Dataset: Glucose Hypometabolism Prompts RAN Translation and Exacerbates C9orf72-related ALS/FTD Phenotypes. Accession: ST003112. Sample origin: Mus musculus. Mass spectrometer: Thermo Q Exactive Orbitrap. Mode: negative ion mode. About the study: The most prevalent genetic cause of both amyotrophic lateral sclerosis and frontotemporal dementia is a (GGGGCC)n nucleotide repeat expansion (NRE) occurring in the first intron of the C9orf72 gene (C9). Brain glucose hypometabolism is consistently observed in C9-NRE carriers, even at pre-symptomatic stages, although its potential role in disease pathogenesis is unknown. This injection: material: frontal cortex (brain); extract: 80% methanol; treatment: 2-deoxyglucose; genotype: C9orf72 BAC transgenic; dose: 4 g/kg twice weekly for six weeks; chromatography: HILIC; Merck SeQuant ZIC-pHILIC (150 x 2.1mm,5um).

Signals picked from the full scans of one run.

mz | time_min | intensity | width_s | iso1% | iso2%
96.973 | 10.86 | 7.3e4 | 13 | - | -
168.914 | 10.86 | 5.5e4 | 8 | - | -
323.092 | 10.86 | 5.4e4 | 11 | - | -
146.018 | 10.86 | 5.4e4 | 16 | - | -
228.903 | 10.86 | 5.4e4 | 11 | - | -
300.039 | 10.86 | 5.2e4 | 31 | - | -
195.811 | 10.86 | 5.1e4 | 12 | - | -
289.104 | 10.86 | 4.9e4 | 5 | - | -
96.945 | 10.86 | 4.8e4 | 14 | - | -
176.056 | 10.86 | 4.7e4 | 25 | - | -
159.030 | 10.86 | 3.6e4 | 23 | - | -
183.006 | 10.86 | 3.4e4 | 8 | - | -
221.078 | 10.86 | 2.6e4 | 10 | - | -
390.981 | 10.88 | 2.3e5 | 13 | - | -
227.005 | 10.88 | 2.3e5 | 12 | - | -
586.178 | 10.88 | 1.7e5 | 7 | 28 | -
378.104 | 10.88 | 1.3e5 | 10 | - | -
313.004 | 10.88 | 1.2e5 | 13 | - | -
139.007 | 10.88 | 6.1e4 | 11 | - | -
119.039 | 10.88 | 6.0e4 | 25 | - | -
389.985 | 10.88 | 5.7e4 | 10 | - | -
227.083 | 10.88 | 5.5e4 | 5 | - | -
208.002 | 10.88 | 5.5e4 | 12 | - | -
302.055 | 10.88 | 3.9e4 | 20 | - | -
414.081 | 10.88 | 3.8e4 | 6 | - | -
493.052 | 10.88 | 3.7e4 | 7 | - | -
215.056 | 10.88 | 3.5e4 | 5 | - | -
185.045 | 10.88 | 2.5e4 | 10 | - | -
502.011 | 10.90 | 2.2e5 | 8 | 19 | -
471.070 | 10.90 | 2.1e5 | 10 | - | -
520.021 | 10.90 | 1.1e5 | 8 | - | -
561.111 | 10.90 | 1.0e5 | 8 | - | -
688.172 | 10.90 | 8.8e4 | 7 | - | -
192.958 | 10.90 | 7.8e4 | 17 | - | -
406.023 | 10.90 | 5.5e4 | 8 | - | -
167.035 | 10.90 | 4.8e4 | 6 | - | -
135.895 | 10.90 | 3.8e4 | 7 | - | -
444.108 | 10.90 | 3.7e4 | 5 | - | -
99.020 | 10.90 | 3.7e4 | 45 | - | -
158.910 | 10.90 | 3.6e4 | 45 | - | -
305.045 | 10.92 | 2.4e5 | 24 | - | -
136.863 | 10.92 | 1.6e5 | 14 | - | -
116.972 | 10.92 | 1.6e5 | 23 | - | -
715.101 | 10.92 | 1.4e5 | 12 | 28 | -
185.082 | 10.92 | 6.3e4 | 121 | - | -
665.140 | 10.92 | 6.2e4 | 10 | - | -
372.052 | 10.92 | 6.1e4 | 4 | - | -
450.030 | 10.92 | 5.8e4 | 11 | - | -
360.087 | 10.92 | 3.8e4 | 10 | - | -
363.021 | 10.92 | 2.8e4 | 8 | - | -
116.983 | 10.92 | 2.8e4 | 17 | - | -
383.047 | 10.94 | 3.5e5 | 22 | 17 | -
381.031 | 10.94 | 3.3e5 | 16 | - | -
404.014 | 10.94 | 3.3e5 | 12 | - | -
401.057 | 10.94 | 2.3e5 | 17 | - | -
382.033 | 10.94 | 2.3e5 | 11 | 19 | 35
379.015 | 10.94 | 1.2e5 | 13 | - | -
406.011 | 10.94 | 1.0e5 | 11 | - | -
118.969 | 10.94 | 6.5e4 | 22 | - | -
346.231 | 10.94 | 6.1e4 | 8 | - | -
444.033 | 10.94 | 6.1e4 | 13 | - | -
78.958 | 10.94 | 5.3e4 | 11 | - | -
587.081 | 10.94 | 4.8e4 | 6 | - | -
299.025 | 10.94 | 4.7e4 | 13 | - | -
102.028 | 10.94 | 4.2e4 | 11 | - | -
78.957 | 10.94 | 3.7e4 | 12 | - | -
377.096 | 10.94 | 3.5e4 | 10 | - | -
556.093 | 10.96 | 1.4e5 | 11 | 21 | -
520.072 | 10.96 | 8.0e4 | 10 | - | -
565.099 | 10.96 | 6.4e4 | 6 | - | -
399.041 | 10.96 | 5.7e4 | 10 | - | -
287.064 | 10.96 | 4.4e4 | 14 | - | -
537.099 | 10.96 | 4.2e4 | 8 | - | -
161.036 | 10.96 | 2.6e4 | 10 | - | -
898.167 | 10.96 | 2.6e4 | 7 | - | -
876.185 | 10.98 | 1.3e5 | 10 | 45 | -
86.516 | 10.98 | 1.2e5 | 11 | - | -
77.016 | 10.98 | 9.8e4 | 8 | - | -
753.086 | 10.98 | 8.1e4 | 8 | 35 | -
542.114 | 10.98 | 7.3e4 | 8 | - | -
78.959 | 10.98 | 6.2e4 | 11 | - | -
427.979 | 10.98 | 5.0e4 | 8 | - | -
77.015 | 10.98 | 4.9e4 | 8 | - | -
425.982 | 10.98 | 4.4e4 | 7 | - | -
616.060 | 10.98 | 3.7e4 | 7 | - | -
596.118 | 10.98 | 3.7e4 | 6 | - | -
182.046 | 10.98 | 3.2e4 | 20 | - | -
119.039 | 11.00 | 3.8e4 | 13 | - | -
387.078 | 11.00 | 3.8e4 | 7 | - | -
288.957 | 11.00 | 3.8e4 | 10 | - | -
117.075 | 11.00 | 3.5e4 | 7 | - | -
377.002 | 11.00 | 2.8e4 | 10 | - | -
418.088 | 11.02 | 1.5e5 | 12 | - | -
158.046 | 11.02 | 6.2e4 | 18 | - | -
99.045 | 11.02 | 2.6e4 | 18 | - | -
254.933 | 11.04 | 3.7e5 | 11 | - | -
252.935 | 11.04 | 3.5e5 | 11 | - | -
120.038 | 11.04 | 3.0e5 | 523 | - | -
269.962 | 11.04 | 2.1e5 | 12 | - | -
271.960 | 11.04 | 2.1e5 | 12 | - | -
78.919 | 11.04 | 1.9e5 | 13 | - | -
249.055 | 11.04 | 1.5e5 | 12 | - | -
254.882 | 11.04 | 1.3e5 | 17 | - | -
252.884 | 11.04 | 1.3e5 | 17 | - | -
230.115 | 11.04 | 1.0e5 | 11 | - | -
268.930 | 11.04 | 1.0e5 | 8 | - | -
142.917 | 11.04 | 8.1e4 | 8 | - | -
509.114 | 11.04 | 7.3e4 | 18 | - | -
178.815 | 11.04 | 7.1e4 | 8 | - | -
176.817 | 11.04 | 4.9e4 | 7 | - | -
228.064 | 11.04 | 4.8e4 | 13 | - | -
122.985 | 11.04 | 4.4e4 | 12 | - | -
290.954 | 11.04 | 3.2e4 | 6 | - | -
152.072 | 11.04 | 2.7e4 | 18 | - | -
244.059 | 11.04 | 2.6e4 | 7 | - | -
80.917 | 11.06 | 1.8e5 | 16 | - | -
428.059 | 11.06 | 1.8e5 | 11 | - | -
140.919 | 11.06 | 6.9e4 | 11 | - | -
245.078 | 11.06 | 4.9e4 | 10 | - | -
180.813 | 11.06 | 3.6e4 | 6 | - | -
115.015 | 11.06 | 3.5e4 | 17 | - | -
230.067 | 11.08 | 1.2e5 | 12 | - | -
125.900 | 11.08 | 1.0e5 | 8 | - | -
503.162 | 11.08 | 6.7e4 | 14 | - | -
836.205 | 11.08 | 6.5e4 | 7 | - | -
72.574 | 11.08 | 5.3e4 | 10 | - | -
402.061 | 11.08 | 3.5e4 | 14 | - | -
179.045 | 11.08 | 3.3e4 | 18 | - | -
72.573 | 11.08 | 2.6e4 | 11 | - | -
386.003 | 11.10 | 3.6e5 | 7 | 15 | 105
334.126 | 11.10 | 1.0e5 | 11 | - | -
675.122 | 11.10 | 8.6e4 | 12 | 29 | -
170.833 | 11.10 | 6.0e4 | 6 | - | -
89.046 | 11.10 | 4.0e4 | 12 | - | -
199.170 | 11.10 | 4.0e4 | 19 | - | -
134.025 | 11.10 | 2.8e4 | 17 | - | -
154.028 | 11.12 | 8.3e4 | 13 | - | -
333.049 | 11.12 | 7.4e4 | 12 | - | -
665.215 | 11.12 | 6.5e4 | 14 | - | -
516.114 | 11.12 | 6.4e4 | 8 | - | -
173.045 | 11.12 | 6.0e4 | 17 | - | -
960.224 | 11.12 | 5.2e4 | 7 | - | -
153.019 | 11.12 | 5.2e4 | 54 | - | -
193.014 | 11.12 | 5.0e4 | 35 | - | -
168.836 | 11.12 | 4.7e4 | 5 | - | -
982.205 | 11.12 | 3.5e4 | 6 | - | -
138.056 | 11.12 | 3.4e4 | 6 | - | -
185.118 | 11.12 | 3.2e4 | 16 | - | -
135.051 | 11.12 | 3.0e4 | 14 | - | -
203.023 | 11.12 | 3.0e4 | 8 | - | -
132.982 | 11.12 | 3.0e4 | 16 | - | -
127.076 | 11.12 | 2.8e4 | 14 | - | -
127.999 | 11.12 | 2.7e4 | 13 | - | -
145.087 | 11.12 | 2.6e4 | 14 | - | -
498.104 | 11.14 | 2.1e5 | 10 | 30 | -
496.088 | 11.14 | 1.9e5 | 10 | 19 | -
489.143 | 11.14 | 1.6e5 | 11 | 18 | -
431.091 | 11.14 | 1.3e5 | 14 | - | -
221.025 | 11.14 | 1.2e5 | 56 | - | -
563.183 | 11.14 | 1.1e5 | 17 | 27 | -
796.226 | 11.14 | 8.1e4 | 10 | 40 | -
419.135 | 11.14 | 7.1e4 | 12 | - | -
367.989 | 11.14 | 6.6e4 | 10 | - | -
154.051 | 11.14 | 5.3e4 | 24 | - | -
166.051 | 11.14 | 5.0e4 | 141 | - | -
256.061 | 11.14 | 4.3e4 | 10 | - | -
391.021 | 11.14 | 3.3e4 | 20 | - | -
254.067 | 11.14 | 3.0e4 | 7 | - | -
240.970 | 11.14 | 2.8e4 | 6 | - | -
272.089 | 11.16 | 3.1e5 | 12 | 16 | -
76.521 | 11.16 | 1.9e5 | 11 | - | -
324.094 | 11.16 | 7.3e4 | 12 | - | -
87.020 | 11.16 | 4.8e4 | 27 | - | -
593.144 | 11.16 | 4.4e4 | 6 | - | -
325.078 | 11.16 | 3.9e4 | 7 | - | -
150.056 | 11.16 | 3.6e4 | 18 | - | -
257.176 | 11.16 | 3.2e4 | 19 | - | -
306.815 | 11.16 | 3.1e4 | 6 | - | -
178.051 | 11.16 | 2.7e4 | 10 | - | -
114.936 | 11.18 | 1.9e5 | 39 | - | -
288.066 | 11.18 | 1.2e5 | 11 | - | -
125.900 | 11.18 | 9.5e4 | 7 | - | -
920.244 | 11.18 | 8.4e4 | 6 | - | -
159.066 | 11.18 | 8.1e4 | 17 | - | -
234.034 | 11.18 | 5.2e4 | 11 | - | -
344.033 | 11.18 | 5.2e4 | 11 | - | -
149.024 | 11.18 | 4.7e4 | 43 | - | -
150.002 | 11.18 | 3.9e4 | 45 | - | -
369.986 | 11.18 | 3.6e4 | 10 | - | -
651.114 | 11.18 | 3.5e4 | 6 | - | -
942.225 | 11.18 | 3.5e4 | 8 | - | -
138.988 | 11.18 | 2.8e4 | 8 | - | -
87.045 | 11.18 | 2.7e4 | 16 | - | -
113.061 | 11.18 | 2.7e4 | 23 | - | -
123.902 | 11.20 | 3.6e5 | 40 | - | -
635.142 | 11.20 | 3.0e5 | 12 | 28 | -
481.100 | 11.20 | 1.7e5 | 11 | - | -
205.035 | 11.20 | 6.8e4 | 11 | - | -
164.035 | 11.20 | 4.7e4 | 21 | - | -
305.345 | 11.20 | 4.3e4 | 7 | - | -
